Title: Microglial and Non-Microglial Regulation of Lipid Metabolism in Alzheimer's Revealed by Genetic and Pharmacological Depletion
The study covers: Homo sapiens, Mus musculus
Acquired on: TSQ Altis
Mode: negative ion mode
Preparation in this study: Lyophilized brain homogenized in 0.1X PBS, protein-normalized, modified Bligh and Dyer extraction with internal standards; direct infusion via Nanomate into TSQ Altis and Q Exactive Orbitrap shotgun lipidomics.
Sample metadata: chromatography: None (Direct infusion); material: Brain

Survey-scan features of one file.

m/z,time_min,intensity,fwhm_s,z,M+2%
798.6,0.52,1.0e5,25,-,-
680.5,0.52,9.6e4,9,-,-
615.3,0.52,7.2e4,18,-,-
646.4,0.52,5.8e4,11,-,-
651.5,0.52,5.7e4,10,-,-
638.5,0.52,5.5e4,10,-,-
609.9,0.52,5.4e4,14,-,-
927.2,0.52,4.7e4,12,-,-
894.5,0.52,4.6e4,5,-,-
760.2,0.53,9.0e4,9,-,-
830.7,0.53,8.2e4,19,-,-
676.3,0.53,7.4e4,18,-,-
872.0,0.53,6.9e4,4,-,-
628.7,0.53,6.5e4,33,-,-
654.8,0.53,6.0e4,9,-,-
608.3,0.53,5.8e4,12,-,-
862.9,0.53,5.3e4,11,-,-
637.5,0.53,5.2e4,14,-,-
978.6,0.53,5.0e4,11,-,-
753.7,0.55,9.9e4,18,-,-
604.6,0.55,8.6e4,10,-,-
669.2,0.55,7.9e4,12,1,-
734.5,0.55,7.6e4,12,-,-
829.5,0.55,7.4e4,9,-,-
830.2,0.55,7.2e4,8,-,-
614.6,0.55,5.9e4,5,-,-
713.3,0.55,5.7e4,14,-,-
620.9,0.55,5.6e4,14,-,-
942.2,0.55,5.2e4,15,-,-
964.7,0.55,5.1e4,3,-,-
828.8,0.56,6.9e4,14,-,-
721.2,0.56,5.9e4,10,-,-
622.4,0.56,4.9e4,12,-,-
800.0,0.56,4.1e4,8,-,-
859.0,0.56,4.1e4,13,-,-
911.6,0.56,3.9e4,13,-,-
653.9,0.57,7.8e4,8,-,-
697.6,0.57,6.5e4,11,-,-
857.1,0.57,6.1e4,14,-,-
691.2,0.57,5.9e4,21,-,-
969.8,0.57,5.4e4,4,-,-
873.2,0.57,5.4e4,16,-,-
906.9,0.57,4.9e4,17,-,-
951.6,0.57,4.8e4,6,-,-
927.7,0.57,4.7e4,10,-,-
911.1,0.57,4.7e4,18,-,-
937.0,0.57,3.8e4,7,-,-
988.0,0.57,3.8e4,8,-,-
973.4,0.57,3.4e4,10,-,-
657.1,0.59,7.7e4,6,-,-
870.3,0.59,7.6e4,10,1,-
864.4,0.59,6.7e4,8,-,-
664.7,0.59,6.1e4,5,-,-
645.5,0.59,6.1e4,22,-,-
964.3,0.59,4.2e4,4,-,-
905.2,0.59,3.6e4,10,-,-
996.2,0.59,3.5e4,4,-,-
772.1,0.60,1.1e5,4,-,-
658.5,0.60,1.0e5,11,-,-
804.1,0.60,6.9e4,22,-,-
650.9,0.60,6.1e4,18,-,-
735.7,0.60,5.6e4,6,-,-
875.7,0.60,5.4e4,5,-,-
957.1,0.60,4.7e4,6,-,-
862.2,0.61,6.8e4,9,-,-
759.3,0.61,6.7e4,20,-,-
853.3,0.61,6.7e4,4,-,-
682.4,0.61,6.6e4,37,-,-
950.1,0.61,6.4e4,4,-,-
630.2,0.61,6.1e4,10,-,-
704.3,0.61,6.0e4,15,-,-
932.5,0.61,4.7e4,31,-,-
741.9,0.61,4.7e4,3,-,-
989.3,0.61,3.8e4,16,-,-
931.6,0.61,3.5e4,5,-,-
693.1,0.63,1.2e5,10,1,-
821.1,0.63,9.1e4,6,-,-
649.2,0.63,8.7e4,13,-,-
808.2,0.63,8.6e4,6,-,-
683.4,0.63,8.2e4,5,-,-
675.4,0.63,8.0e4,21,-,-
888.0,0.63,7.4e4,6,-,-
843.5,0.63,7.0e4,35,-,-
814.0,0.63,6.6e4,10,-,-
920.8,0.63,6.5e4,5,-,-
676.1,0.63,6.1e4,9,-,-
957.6,0.63,5.1e4,7,-,-
638.1,0.63,5.0e4,10,-,-
700.9,0.64,1.2e5,7,-,-
721.6,0.64,9.2e4,20,-,-
630.7,0.64,8.8e4,11,-,-
732.0,0.64,7.4e4,13,-,-
736.3,0.64,7.3e4,13,-,-
867.1,0.64,6.9e4,10,-,-
647.3,0.64,6.1e4,16,-,-
974.5,0.64,5.9e4,8,-,-
613.0,0.64,5.9e4,18,-,-
969.4,0.64,5.4e4,12,-,-
910.2,0.64,5.1e4,16,-,-
929.8,0.64,5.0e4,9,-,-
973.0,0.64,4.9e4,6,-,-
949.3,0.64,4.7e4,14,-,-
954.8,0.64,4.4e4,17,-,-
890.1,0.64,4.4e4,4,-,-
869.4,0.65,8.6e4,12,-,-
602.5,0.65,8.3e4,15,-,-
852.4,0.65,7.7e4,10,-,-
635.8,0.65,7.7e4,5,-,-
632.0,0.65,7.6e4,8,-,-
706.2,0.65,7.2e4,7,-,-
724.8,0.65,7.1e4,9,-,-
879.1,0.65,6.6e4,9,-,-
877.2,0.65,6.5e4,8,-,-
879.7,0.65,5.2e4,20,-,-
963.3,0.65,4.6e4,13,-,-
625.0,0.65,4.6e4,5,-,-
991.5,0.65,3.7e4,23,-,-
754.1,0.67,1.1e5,6,-,-
641.0,0.67,7.8e4,27,-,-
628.5,0.67,6.3e4,19,-,-
715.1,0.67,5.4e4,7,-,-
937.6,0.67,4.6e4,9,-,-
960.1,0.67,4.4e4,10,-,-
981.1,0.67,4.3e4,14,1,-
798.7,0.68,9.5e4,10,-,-
732.7,0.68,7.9e4,10,-,-
634.1,0.68,7.9e4,12,-,-
718.1,0.68,7.4e4,10,-,-
987.1,0.68,6.2e4,7,-,-
815.0,0.68,5.9e4,10,-,-
805.2,0.68,5.9e4,18,-,-
668.2,0.68,5.8e4,20,-,-
979.6,0.68,5.4e4,22,-,-
908.1,0.68,5.0e4,10,-,-
976.8,0.68,4.8e4,14,-,-
618.5,0.68,4.4e4,20,-,-
997.1,0.68,3.8e4,10,-,-
725.4,0.69,8.3e4,22,-,-
733.6,0.69,8.0e4,4,-,-
702.6,0.69,7.9e4,38,-,-
691.7,0.69,5.6e4,7,-,-
940.5,0.69,5.5e4,19,-,-
817.8,0.71,8.0e4,18,-,-
894.4,0.71,6.7e4,8,-,-
707.2,0.71,6.6e4,11,-,-
741.8,0.71,5.6e4,8,-,-
715.6,0.71,5.0e4,14,-,-
617.5,0.71,4.3e4,9,-,-
993.2,0.71,3.7e4,6,-,-
666.5,0.72,7.3e4,6,-,-
643.4,0.72,6.5e4,10,-,-
616.3,0.72,6.2e4,22,-,-
936.5,0.72,6.0e4,34,-,-
704.6,0.72,5.8e4,25,-,-
802.1,0.72,5.3e4,22,-,-
605.3,0.72,5.1e4,14,-,-
964.0,0.72,4.7e4,7,-,-
921.3,0.72,3.9e4,4,-,-
811.8,0.73,8.6e4,6,-,-
631.4,0.73,7.2e4,14,-,-
602.0,0.73,6.8e4,20,-,-
756.1,0.73,6.1e4,15,-,-
712.8,0.73,6.1e4,11,-,-
919.5,0.73,5.8e4,10,-,-
636.2,0.73,5.8e4,10,-,-
895.1,0.73,5.1e4,8,-,-
992.8,0.73,5.0e4,22,-,-
928.7,0.73,5.0e4,15,-,-
965.9,0.73,4.3e4,6,-,-
757.8,0.73,3.8e4,6,-,-
824.3,0.75,8.3e4,14,-,-
675.5,0.75,7.7e4,13,-,-
719.5,0.75,7.2e4,38,-,-
619.5,0.75,6.9e4,15,-,-
653.1,0.75,6.4e4,12,-,-
968.1,0.75,6.2e4,5,-,-
800.0,0.75,6.0e4,5,-,-
616.5,0.75,5.5e4,22,-,-
917.2,0.75,5.3e4,7,-,-
893.3,0.75,4.5e4,14,-,-
947.4,0.75,4.2e4,18,-,-
675.1,0.76,1.0e5,10,-,-
723.3,0.76,9.9e4,11,-,-
849.1,0.76,7.1e4,5,-,-
737.9,0.76,6.9e4,9,-,-
642.6,0.76,6.1e4,21,-,-
653.4,0.76,5.1e4,10,-,-
955.6,0.76,4.8e4,11,-,-
870.0,0.76,4.7e4,5,-,-
942.5,0.76,4.6e4,11,-,-
946.9,0.76,4.5e4,8,-,-
948.2,0.76,4.4e4,13,-,-
994.9,0.76,3.7e4,5,-,-
971.1,0.76,3.1e4,8,-,-
913.9,0.76,2.5e4,8,-,-
652.2,0.78,7.0e4,11,-,-
673.7,0.78,6.7e4,14,-,-
733.2,0.78,6.6e4,3,-,-
649.9,0.78,5.8e4,18,-,-
654.3,0.78,5.5e4,6,-,-
